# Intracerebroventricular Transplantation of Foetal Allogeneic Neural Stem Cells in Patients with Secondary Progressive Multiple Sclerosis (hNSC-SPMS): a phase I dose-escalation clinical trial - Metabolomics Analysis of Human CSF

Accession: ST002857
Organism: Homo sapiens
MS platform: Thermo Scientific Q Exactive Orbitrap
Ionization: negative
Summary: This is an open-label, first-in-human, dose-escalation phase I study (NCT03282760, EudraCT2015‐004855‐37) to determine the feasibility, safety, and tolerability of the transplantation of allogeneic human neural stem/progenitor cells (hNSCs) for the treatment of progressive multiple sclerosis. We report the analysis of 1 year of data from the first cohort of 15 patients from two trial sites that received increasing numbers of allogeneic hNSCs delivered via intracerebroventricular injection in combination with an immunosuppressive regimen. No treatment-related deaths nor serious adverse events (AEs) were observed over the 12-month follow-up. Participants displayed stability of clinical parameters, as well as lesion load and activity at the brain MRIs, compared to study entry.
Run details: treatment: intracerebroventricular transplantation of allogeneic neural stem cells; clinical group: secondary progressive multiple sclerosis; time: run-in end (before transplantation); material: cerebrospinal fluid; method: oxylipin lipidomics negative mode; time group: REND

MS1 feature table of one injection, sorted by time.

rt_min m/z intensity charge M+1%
0.71 756.523 1.5e5 - -
0.71 468.815 1.4e5 - -
0.72 398.875 1.7e5 - -
0.72 132.056 1.6e5 - -
0.72 516.789 1.4e5 - -
0.72 176.009 1.2e5 - -
0.72 592.675 2.8e5 - -
0.72 598.709 2.8e5 - -
0.72 149.044 2.2e5 - -
0.72 340.917 2.2e5 - -
0.72 650.633 2.2e5 - -
0.72 706.596 2.0e5 - -
0.72 480.795 2.0e5 - -
0.72 150.066 2.0e5 - -
0.72 534.716 2.0e5 - -
0.72 600.707 1.9e5 - -
0.72 754.525 1.8e5 - -
0.72 542.748 1.7e5 - -
0.72 658.666 1.6e5 - -
0.72 148.051 1.6e5 - -
0.72 416.802 1.5e5 - -
0.72 476.757 1.5e5 - -
0.72 704.599 1.3e5 - -
0.72 297.119 1.3e5 - -
0.72 180.066 1.2e5 - -
0.72 130.943 1.1e5 - -
0.73 238.931 2.8e5 - -
0.73 586.683 2.6e5 - -
0.73 540.751 2.4e5 - -
0.73 120.055 2.4e5 - -
0.73 482.792 2.4e5 - -
0.73 656.669 1.8e5 - -
0.73 538.754 1.7e5 - -
0.73 596.712 1.6e5 - -
0.73 424.834 1.4e5 - -
0.73 422.837 1.3e5 - -
0.73 608.735 1.2e5 - -
0.73 726.648 1.1e5 - -
0.73 395.096 1.0e5 - -
0.73 131.034 2.5e5 - -
0.74 207.050 2.0e5 - -
0.74 176.900 1.3e5 - -
0.74 352.774 1.2e5 - -
0.74 201.034 1.6e5 - -
0.74 199.018 1.6e5 - -
0.74 118.050 1.2e5 - -
0.75 100.932 1.2e5 - -
0.75 655.516 7.8e4 - -
0.75 787.471 6.9e4 - -
0.76 154.897 2.0e5 - -
0.76 185.981 1.1e5 - -
0.76 248.803 1.1e5 - -
0.76 133.886 9.0e4 - -
0.76 624.737 7.6e4 - -
0.76 566.779 6.5e4 - -
0.76 156.894 1.4e5 - -
0.76 244.809 1.1e5 - -
0.76 754.435 4.3e4 - -
0.76 354.771 4.1e4 - -
0.77 115.919 9.6e4 - -
0.77 243.931 8.0e4 - -
0.77 125.034 6.1e4 - -
0.77 538.597 4.5e4 - -
0.77 136.890 3.2e5 - -
0.77 339.898 3.0e5 - -
0.77 168.835 2.9e5 - -
0.77 341.895 2.8e5 - -
0.77 172.829 2.2e5 - -
0.77 267.944 1.3e5 - -
0.77 135.894 1.3e5 - -
0.77 228.993 1.1e5 - -
0.77 343.892 1.1e5 - -
0.77 307.915 8.6e4 - -
0.77 554.574 7.5e4 - -
0.77 496.615 6.7e4 - -
0.77 564.781 6.5e4 - -
0.77 672.489 4.8e4 - -
0.77 482.636 4.6e4 - -
0.78 262.784 2.8e5 - -
0.78 255.822 2.6e5 - -
0.78 257.819 2.6e5 - -
0.78 255.840 2.5e5 - -
0.78 219.845 1.2e5 - -
0.78 320.743 1.1e5 - -
0.78 217.866 1.1e5 - -
0.78 259.816 9.7e4 - -
0.78 322.740 8.7e4 - -
0.78 174.828 8.6e4 - -
0.78 168.831 7.3e4 - -
0.78 114.933 7.2e4 - -
0.78 221.842 6.9e4 - -
0.78 266.779 6.8e4 - -
0.78 614.531 6.7e4 - -
0.78 380.699 6.3e4 - -
0.78 177.859 6.0e4 - -
0.78 178.858 5.7e4 - -
0.78 259.023 5.6e4 - -
0.78 132.899 5.3e4 - -
0.78 362.724 5.2e4 - -
0.78 378.701 5.0e4 - -
0.78 202.828 4.2e4 - -
0.78 649.126 3.6e4 - -
0.78 408.735 3.2e4 - -
0.78 253.843 2.5e5 - -
0.78 264.781 1.9e5 - -
0.78 148.863 1.7e5 - -
0.78 355.893 1.0e5 - -
0.78 257.837 8.2e4 - -
0.78 212.020 8.1e4 - -
0.78 556.571 7.3e4 - -
0.78 438.657 7.2e4 - -
0.78 219.862 6.8e4 - -
0.78 318.746 6.1e4 - -
0.78 308.760 6.0e4 - -
0.78 552.577 5.7e4 - -
0.78 174.860 5.1e4 - -
0.78 364.721 5.1e4 - -
0.78 440.655 5.0e4 - -
0.78 204.825 5.0e4 - -
0.78 422.680 4.9e4 - -
0.78 412.729 4.4e4 - -
0.78 420.683 4.3e4 - -
0.79 154.061 2.3e5 - -
0.79 167.833 2.0e5 - -
0.79 308.099 1.9e5 - -
0.79 232.988 1.7e5 - -
0.79 304.765 1.5e5 - -
0.79 166.835 1.4e5 - -
0.79 306.762 1.2e5 - -
0.79 252.952 8.4e4 - -
0.79 180.859 7.8e4 - -
0.79 642.692 7.3e4 - -
0.79 436.660 6.6e4 - -
0.79 159.844 6.3e4 - -
0.79 340.737 6.2e4 - -
0.79 398.695 5.0e4 - -
0.79 498.613 4.7e4 - -
0.79 646.686 4.4e4 - -
0.79 136.032 4.4e4 - -
0.80 155.865 2.6e5 - -
0.80 260.787 1.8e5 - -
0.80 172.842 1.4e5 - -
0.80 174.839 1.3e5 - -
0.80 197.515 9.3e4 - -
0.80 195.523 7.5e4 - -
0.80 118.926 6.5e4 - -
0.80 154.868 6.3e4 - -
0.80 702.648 5.6e4 - -
0.80 176.836 5.5e4 - -
0.80 558.085 5.3e4 - -
0.80 582.736 5.1e4 - -
0.80 199.509 4.7e4 - -
0.80 368.862 4.2e4 - -
0.80 297.919 4.1e4 - -
0.80 171.831 3.8e4 - -
0.80 720.151 3.5e4 - -
0.80 557.085 3.0e4 - -
0.80 250.954 2.1e5 - -
0.80 198.098 1.7e5 - -
0.80 410.857 1.6e5 - -
0.80 196.097 1.4e5 - -
0.80 468.815 1.4e5 - -
0.80 466.818 9.2e4 - -
0.80 197.519 8.9e4 - -
0.80 174.886 7.8e4 - -
0.80 319.879 7.4e4 - -
0.80 528.771 7.3e4 - -
0.80 644.689 7.3e4 - -
0.80 525.709 6.8e4 - -
0.80 352.783 5.8e4 - -
0.80 527.706 5.5e4 - -
0.80 700.651 4.8e4 - -
0.80 583.667 4.8e4 - -
0.80 704.645 4.1e4 - -
0.80 419.804 3.9e4 - -
0.80 338.715 3.7e4 - -
0.80 588.727 3.5e4 - -
0.81 158.846 2.3e5 - -
0.81 526.774 1.2e5 - -
0.81 397.822 8.0e4 - -
0.81 352.898 8.0e4 - -
0.81 470.812 7.6e4 - -
0.81 584.733 7.5e4 - -
0.81 195.527 7.5e4 - -
0.81 234.869 7.4e4 - -
0.81 274.105 7.1e4 - -
0.81 373.818 7.1e4 - -
0.81 524.777 7.0e4 - -
0.81 184.903 6.9e4 - -
0.81 586.730 6.6e4 - -
0.81 169.833 5.9e4 - -
0.81 218.853 5.3e4 - -
0.81 140.011 5.0e4 - -
0.81 417.807 4.5e4 - -
0.81 412.853 4.2e4 - -
0.81 585.664 4.1e4 - -
0.81 410.743 3.9e4 - -
0.81 224.819 3.9e4 - -
0.81 108.901 3.7e4 - -
0.81 560.087 3.3e4 - -
